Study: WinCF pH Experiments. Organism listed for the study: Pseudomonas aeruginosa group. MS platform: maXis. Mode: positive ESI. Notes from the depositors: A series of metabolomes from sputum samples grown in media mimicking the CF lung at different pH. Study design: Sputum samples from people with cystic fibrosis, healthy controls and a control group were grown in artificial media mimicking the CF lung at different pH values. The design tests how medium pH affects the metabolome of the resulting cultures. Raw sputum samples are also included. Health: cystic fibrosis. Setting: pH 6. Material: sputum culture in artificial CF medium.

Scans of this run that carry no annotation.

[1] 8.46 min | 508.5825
very strong (> 50 %): [508.5828]
strong (20–50 %): [256.2654]
medium (5–20 %): [120.0688 140.0642 143.0683 254.2843 255.2868 264.2668 286.3131 393.2006]

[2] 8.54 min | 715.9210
very strong (> 50 %): [184.0724]
strong (20–50 %): [204.0885]
medium (5–20 %): [366.1401]
weak (≤ 5 %): [67.9563 126.0550 168.0626 392.2901 483.3532 520.5076 569.2283]

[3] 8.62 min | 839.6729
very strong (> 50 %): [184.0738]
strong (20–50 %): [185.0752]
medium (5–20 %): [177.1434 239.2449 311.1475 342.2858 358.1127 386.2629 776.5917 837.6789]

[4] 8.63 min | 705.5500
very strong (> 50 %): [184.0733]
strong (20–50 %): [185.0773 339.2952 562.4929 564.5424 566.5528]
medium (5–20 %): [108.0839 298.3232 561.4872 565.5525]

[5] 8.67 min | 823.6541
very strong (> 50 %): [184.0725]
medium (5–20 %): [183.9700 185.0738 186.0748 204.0844 252.2725 309.1973 628.6251 810.6129 823.6619]

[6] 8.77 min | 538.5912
very strong (> 50 %): [538.5873]
strong (20–50 %): [282.3145]
medium (5–20 %): [140.0657 238.8667 286.3102 303.1213 398.3651 411.4038 444.4244 536.5734]

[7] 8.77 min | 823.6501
very strong (> 50 %): [184.0730]
strong (20–50 %): [185.0756 423.3235]
medium (5–20 %): [124.9986 162.9572 186.0811 277.8504 395.0474 424.3295 441.3379]

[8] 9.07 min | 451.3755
very strong (> 50 %): [254.2826 258.2749 451.3748]
strong (20–50 %): [91.0589 97.1026 226.2516 230.2441 259.2814 282.3158 310.2814]

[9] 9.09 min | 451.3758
very strong (> 50 %): [451.3773]
strong (20–50 %): [97.0999 147.0832 198.2197 226.2526 254.2863 255.2835 412.7108 433.3410 436.4817]

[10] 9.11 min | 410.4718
very strong (> 50 %): [410.4715]
medium (5–20 %): [97.1046 123.1143 124.0921 132.0999 165.1670 184.0729 257.2977 264.2717 265.2672]

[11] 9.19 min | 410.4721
very strong (> 50 %): [410.4709]
medium (5–20 %): [109.0987 132.1072 137.0952 174.0529 186.2242 221.2208 236.0823 298.2990 377.2987]

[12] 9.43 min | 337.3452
very strong (> 50 %): [109.1010 116.1095 125.0952 130.1248 137.1326 214.1066 230.1372 270.3147 277.1915 292.2025]

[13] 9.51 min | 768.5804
very strong (> 50 %): [184.0732]
medium (5–20 %): [165.1133 184.1155 185.0708 201.1727 432.5283 455.2926 625.5219 627.5137 768.5796]

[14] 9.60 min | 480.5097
very strong (> 50 %): [480.5120]
medium (5–20 %): [125.0814 199.0632 236.2403 237.1272 256.2586 282.3104 337.2977 340.3565 465.5277]

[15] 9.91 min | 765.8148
very strong (> 50 %): [184.0731 480.5145]
strong (20–50 %): [186.0848 481.5139]
medium (5–20 %): [120.9644 164.0081 185.0777 286.1790 438.5063 482.5182]

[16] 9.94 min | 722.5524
very strong (> 50 %): [184.0737 722.5546]
strong (20–50 %): [185.0748]
medium (5–20 %): [120.9655 149.0351 257.0938 439.2680 480.5150 605.5568 606.5509]

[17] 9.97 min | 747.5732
very strong (> 50 %): [184.0741]
strong (20–50 %): [605.5467]
medium (5–20 %): [98.9842 265.2485 308.3051 480.5093 522.5850 523.5970 606.5448 607.5494]

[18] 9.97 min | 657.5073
very strong (> 50 %): [657.5043]
medium (5–20 %): [130.0840 149.0159 182.1254 286.3202 318.2138 337.2808 377.2913 421.4107 600.5244]

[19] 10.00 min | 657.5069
very strong (> 50 %): [657.5103]
strong (20–50 %): [522.6038]
medium (5–20 %): [109.1033 126.1001 178.1001 178.1399 256.0344 280.2850 355.2340 539.3223]

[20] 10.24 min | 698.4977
very strong (> 50 %): [119.0854]
medium (5–20 %): [119.1146 120.0884 129.0538 130.0999 135.0859 145.0918 284.2978 659.3942 696.6526]

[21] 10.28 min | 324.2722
very strong (> 50 %): [324.2745]
medium (5–20 %): [99.0141 100.0751 112.0189 113.0604 115.0581 148.1170 158.0692 268.1522 309.1870]

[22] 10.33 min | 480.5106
very strong (> 50 %): [480.5146]
medium (5–20 %): [123.1140 126.0995 198.2146 212.2312 256.2611 258.2740 282.3158 434.4439 462.5173]

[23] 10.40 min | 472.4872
very strong (> 50 %): [472.4869]
strong (20–50 %): [470.5262]
medium (5–20 %): [149.0936 154.1502 169.0990 201.0856 287.1762 414.3081 429.3867 469.5539]

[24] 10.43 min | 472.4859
very strong (> 50 %): [472.4864]
strong (20–50 %): [469.5441 470.3740]
medium (5–20 %): [104.9776 243.2455 244.2852 249.1904 336.3679 469.3771 470.4721]

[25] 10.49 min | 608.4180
very strong (> 50 %): [608.4180]
strong (20–50 %): [323.2521 605.5146 606.4832]
medium (5–20 %): [258.2776 282.3118 337.2365 349.2395 483.3666 606.5816]

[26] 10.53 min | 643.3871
very strong (> 50 %): [643.3859]
medium (5–20 %): [124.0892 189.0240 249.1336 323.2177 400.2745 466.5321 576.5011 625.5969 640.3915]

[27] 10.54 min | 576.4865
very strong (> 50 %): [576.4841]
strong (20–50 %): [265.1877 334.2327]
medium (5–20 %): [124.0808 223.2352 264.2692 520.5891 523.7294 550.8704 574.4871]

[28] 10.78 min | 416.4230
very strong (> 50 %): [416.4221]
medium (5–20 %): [120.9872 138.0999 165.1182 177.0159 285.1802 319.3130 371.2313 406.1341 414.2137]

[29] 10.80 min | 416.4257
very strong (> 50 %): [416.4257]
medium (5–20 %): [98.0688 132.1003 171.1132 187.1298 189.1666 221.1114 291.0786 296.8416 414.3521]

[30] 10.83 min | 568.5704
very strong (> 50 %): [282.3163]
strong (20–50 %): [124.0836 219.2201 264.2638 311.2985 396.4145 397.4403 510.5623 520.5837 566.6172]

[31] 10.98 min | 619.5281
very strong (> 50 %): [619.5322]
strong (20–50 %): [560.5062 617.4447]
medium (5–20 %): [135.0875 191.1875 323.1839 337.1575 358.4033 466.5417 495.4878]

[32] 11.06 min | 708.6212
very strong (> 50 %): [551.4143 607.4866 608.4912 663.5588]
strong (20–50 %): [495.3362 552.4164 664.5569]
medium (5–20 %): [439.2701 551.4736 609.4974]

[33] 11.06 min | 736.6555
very strong (> 50 %): [184.1022]
strong (20–50 %): [663.5580]
medium (5–20 %): [79.0532 104.1241 309.2280 312.3084 404.3054 491.3855 552.4360 608.5035]

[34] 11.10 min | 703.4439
very strong (> 50 %): [685.4324 686.4361 701.4070]
strong (20–50 %): [551.3341 663.4517 701.5488]
medium (5–20 %): [365.3222 559.5045 607.3862 687.4461]

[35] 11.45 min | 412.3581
very strong (> 50 %): [412.3561]
medium (5–20 %): [119.0840 135.1194 142.1306 158.1549 238.1114 256.2574 369.2300 410.2794 410.4398]

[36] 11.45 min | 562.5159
very strong (> 50 %): [562.5169]
strong (20–50 %): [286.3029 560.4855]
medium (5–20 %): [123.0668 124.0904 161.1100 179.1489 378.1561 406.3631 505.5405]

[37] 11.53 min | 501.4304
very strong (> 50 %): [498.5744 501.4230]
strong (20–50 %): [149.0694 164.0223 247.2183 297.2464 403.0849 433.2861 439.1398 499.3894]

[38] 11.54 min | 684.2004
very strong (> 50 %): [355.0739 359.0288 360.0283 429.0886 615.4997]
strong (20–50 %): [239.0933 341.0166 356.0693 430.0900 431.0848]

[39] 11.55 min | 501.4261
very strong (> 50 %): [98.1002 177.1193 233.0801 255.2865 266.2834 289.1180 318.3834 498.5851 499.3513 501.4255]

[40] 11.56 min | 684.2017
very strong (> 50 %): [221.0807 355.0711 359.0263 429.0895 615.4957]
strong (20–50 %): [239.0889 299.0669 361.0233 431.0964 616.4971]

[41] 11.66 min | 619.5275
very strong (> 50 %): [619.5251]
strong (20–50 %): [264.2689]
medium (5–20 %): [222.1179 273.1459 341.3159 494.5866 520.5975 541.3132 616.5853 617.5750]

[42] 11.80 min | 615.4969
very strong (> 50 %): [615.4976]
medium (5–20 %): [125.1356 227.1682 279.2414 303.2389 304.2308 311.2887 335.2613 343.2879 612.6623]

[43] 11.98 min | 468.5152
very strong (> 50 %): [468.5148]
strong (20–50 %): [240.2688 466.5336]
medium (5–20 %): [201.0887 226.2535 230.2536 241.2725 254.2841 268.3030 450.5007]

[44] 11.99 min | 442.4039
very strong (> 50 %): [442.4024]
medium (5–20 %): [139.0716 140.1473 185.0423 243.1690 247.1371 253.0405 263.2439 273.1658 320.1034]

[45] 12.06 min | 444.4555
very strong (> 50 %): [444.4542]
strong (20–50 %): [442.4087]
medium (5–20 %): [97.1026 110.0788 118.0838 124.0860 186.0489 205.1617 243.1402 297.1700]

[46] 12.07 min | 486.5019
very strong (> 50 %): [486.4999]
medium (5–20 %): [97.0752 158.9621 164.0244 177.0108 211.0399 248.0621 381.0836 450.9932 484.1005]

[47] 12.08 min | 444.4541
very strong (> 50 %): [444.4531]
medium (5–20 %): [135.0802 141.0876 186.1469 239.1126 247.2461 251.0110 287.0840 401.3462 408.2289]

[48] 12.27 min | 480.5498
very strong (> 50 %): [480.5537]
medium (5–20 %): [141.1372 184.9718 199.1537 210.1260 248.2129 268.3052 284.2905 289.1017 464.5262]

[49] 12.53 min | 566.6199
very strong (> 50 %): [282.3196 284.2937]
strong (20–50 %): [264.2684 285.2971 286.3031 566.6238]
medium (5–20 %): [457.5268 492.5542 510.5614 527.3719]

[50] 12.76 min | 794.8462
very strong (> 50 %): [508.5449]
strong (20–50 %): [286.1804 509.5459 510.5606]
medium (5–20 %): [167.1838 273.0996 283.1604 288.1925 508.4189 794.8351]

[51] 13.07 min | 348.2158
very strong (> 50 %): [230.1415]
strong (20–50 %): [148.0871 231.1420]
medium (5–20 %): [90.9796 149.0887 191.0966 206.1495 248.1584 249.1371 293.1517]

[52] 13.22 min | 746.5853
very strong (> 50 %): [184.0725]
strong (20–50 %): [605.5402]
medium (5–20 %): [185.0780 361.2665 606.5560]
weak (≤ 5 %): [116.9161 124.9973 138.0581 607.5638 608.5780]
